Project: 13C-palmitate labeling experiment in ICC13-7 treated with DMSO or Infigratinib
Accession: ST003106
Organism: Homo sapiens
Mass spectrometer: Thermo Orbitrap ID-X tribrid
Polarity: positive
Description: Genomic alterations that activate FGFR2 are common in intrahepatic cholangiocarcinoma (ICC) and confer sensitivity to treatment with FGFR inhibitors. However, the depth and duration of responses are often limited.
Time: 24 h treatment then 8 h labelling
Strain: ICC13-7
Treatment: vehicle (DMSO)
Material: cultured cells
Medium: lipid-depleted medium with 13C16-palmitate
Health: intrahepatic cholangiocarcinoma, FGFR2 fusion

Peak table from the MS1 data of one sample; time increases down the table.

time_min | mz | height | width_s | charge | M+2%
8.59 | 303.071 | 9.3e2 | 28 | 1 | -
8.67 | 384.078 | 1.1e2 | 32 | - | -
8.82 | 259.115 | 1.9e2 | 37 | - | -
8.82 | 353.108 | 1.7e2 | 32 | - | -
8.90 | 373.174 | 1.4e2 | 46 | - | -
8.97 | 394.158 | 9.2e2 | 37 | 1 | 58
8.97 | 352.147 | 6.0e2 | 88 | 1 | -
8.97 | 391.159 | 3.9e2 | 41 | - | -
8.97 | 360.098 | 1.9e2 | 32 | - | -
9.05 | 376.147 | 5.9e2 | 37 | 1 | 77
9.05 | 233.084 | 5.5e2 | 28 | - | -
9.05 | 279.159 | 4.0e2 | 28 | - | -
9.05 | 396.119 | 2.3e2 | 32 | - | -
9.05 | 388.168 | 2.2e2 | 107 | - | -
9.05 | 384.132 | 1.1e2 | 32 | - | -
9.05 | 362.095 | 9.9e1 | 23 | - | -
9.13 | 379.105 | 9.5e2 | 32 | - | -
9.13 | 378.108 | 2.8e2 | 23 | - | -
9.13 | 374.166 | 2.4e2 | 37 | - | -
9.13 | 349.131 | 1.9e2 | 32 | - | -
9.13 | 389.172 | 1.3e2 | 75 | - | -
9.20 | 217.104 | 4.7e2 | 41 | - | -
9.28 | 250.109 | 2.4e2 | 18 | - | -
9.28 | 362.166 | 1.4e2 | 41 | - | -
9.35 | 372.113 | 1.1e2 | 65 | - | -
9.51 | 205.097 | 3.4e2 | 19 | - | -
9.51 | 353.154 | 1.3e2 | 42 | - | -
9.51 | 372.158 | 1.2e2 | 56 | - | -
9.59 | 397.146 | 6.9e2 | 38 | - | -
9.59 | 371.110 | 6.4e2 | 102 | - | -
9.59 | 333.136 | 4.0e2 | 29 | - | -
9.59 | 379.178 | 3.7e2 | 38 | - | -
9.59 | 397.189 | 2.9e2 | 24 | - | -
9.59 | 385.126 | 2.2e2 | 38 | - | -
9.91 | 389.127 | 1.3e2 | 84 | - | -
9.99 | 205.104 | 9.8e2 | 14 | - | -
9.99 | 383.129 | 6.0e2 | 107 | - | -
10.06 | 394.158 | 7.3e2 | 37 | 1 | -
10.06 | 393.120 | 6.4e2 | 18 | - | -
10.06 | 376.147 | 6.0e2 | 23 | - | -
